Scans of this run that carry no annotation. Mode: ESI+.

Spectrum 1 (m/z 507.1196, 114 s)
#	Mass	Rel. Int.
1	70.0655	11
2	86.0966	5
3	110.0715	5
4	153.0231	100
5	154.0268	5
6	155.0190	4
7	161.0459	15
8	164.1075	4
9	273.0436	16
10	315.0548	84
11	316.0583	9
12	333.0653	72
13	334.0686	13
14	507.1207	6

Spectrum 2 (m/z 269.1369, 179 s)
#	Mass	Rel. Int.
1	67.0547	4
2	69.0337	4
3	69.0703	4
4	81.0701	6
5	90.9083	4
6	91.0542	4
7	93.0700	11
8	95.0856	7
9	109.0648	5
10	116.0246	4
11	123.0809	6
12	159.0808	4
13	191.1075	7
14	197.0928	10
15	222.1239	12
16	252.0325	6
17	269.1362	100

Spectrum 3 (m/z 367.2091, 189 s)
#	Mass	Rel. Int.
1	75.9733	3
2	80.1069	3
3	84.0811	6
4	95.0856	5
5	97.9586	3
6	107.0859	3
7	123.0805	3
8	131.0491	3
9	139.0758	3
10	143.0821	3
11	164.0705	3
12	169.0787	4
13	180.1025	10
14	225.8342	3
15	240.1409	3
16	262.0752	3
17	285.1855	5
18	345.0273	3
19	349.1993	6
20	367.2098	100

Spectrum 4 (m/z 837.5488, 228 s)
#	Mass	Rel. Int.
1	429.2614	100
2	430.2651	32
3	431.2766	14

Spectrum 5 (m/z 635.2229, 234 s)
#	Mass	Rel. Int.
1	56.0149	5
2	63.9096	5
3	64.9095	5
4	78.9872	6
5	102.0860	6
6	112.1406	5
7	166.0864	14
8	172.0988	6
9	180.1022	18
10	257.9625	5
11	301.1556	7
12	309.9928	6
13	330.0383	6
14	345.0605	81
15	346.0638	15
16	439.2661	7
17	510.1407	100
18	511.1445	27

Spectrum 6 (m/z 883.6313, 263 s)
#	Mass	Rel. Int.
1	355.2645	6
2	356.2686	5
3	357.2797	42
4	358.2823	24
5	392.3169	7
6	431.2773	22
7	432.2802	4
8	475.3395	100
9	476.3427	27

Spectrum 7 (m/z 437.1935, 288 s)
#	Mass	Rel. Int.
1	70.0654	7
2	74.9519	4
3	75.9964	4
4	81.0700	9
5	89.0599	5
6	93.0699	6
7	95.0855	9
8	107.0857	9
9	109.1015	12
10	112.1414	4
11	123.1171	6
12	126.0221	6
13	173.9094	4
14	228.7621	5
15	238.8734	5
16	356.9000	4
17	429.5222	6
18	434.4918	6
19	437.1937	100

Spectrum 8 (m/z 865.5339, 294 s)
#	Mass	Rel. Int.
1	80.9480	100
2	82.9451	11
3	357.2790	32
4	437.2641	5
5	473.2406	13
6	474.2438	4

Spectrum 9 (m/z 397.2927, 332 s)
#	Mass	Rel. Int.
1	55.0548	9
2	57.0703	17
3	66.0764	5
4	71.0859	9
5	72.0811	7
6	82.9982	8
7	83.0857	11
8	89.0598	6
9	90.9769	9
10	95.0855	10
11	101.0963	8
12	111.0443	8
13	118.0865	19
14	133.0866	6
15	147.1174	6
16	185.0758	6
17	199.0742	12
18	300.0703	7
19	331.6717	8
20	345.2439	8
21	357.1481	9
22	397.2925	100

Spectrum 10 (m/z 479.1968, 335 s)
#	Mass	Rel. Int.
1	81.0701	5
2	95.0856	4
3	165.0913	18
4	231.0968	4
5	308.2949	11
6	343.2223	100
7	344.2255	17

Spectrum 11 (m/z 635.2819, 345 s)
#	Mass	Rel. Int.
1	75.1068	4
2	89.0599	7
3	90.9768	9
4	207.0012	4
5	210.0506	7
6	211.0586	13
7	212.0665	15
8	224.0658	98
9	225.0692	11
10	303.7672	5
11	335.1343	100
12	336.1385	23
13	347.1350	22
14	392.3008	5
15	419.3179	5

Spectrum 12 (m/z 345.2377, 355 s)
#	Mass	Rel. Int.
1	87.9314	1
2	90.9767	2
3	91.8898	1
4	95.1155	1
5	109.1011	1
6	119.0858	1
7	146.0915	1
8	203.2177	1
9	234.8794	1
10	258.7426	1
11	345.2378	100

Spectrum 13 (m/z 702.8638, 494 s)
#	Mass	Rel. Int.
1	90.9767	55
2	158.9643	63
3	226.9517	100
4	294.9389	4
5	362.9268	12

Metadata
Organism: Homo sapiens
Acquired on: Q Exactive
Preparation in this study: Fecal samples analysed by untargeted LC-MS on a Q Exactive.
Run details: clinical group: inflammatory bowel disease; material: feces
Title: IBD Stool Samples Metabolomics
Accession: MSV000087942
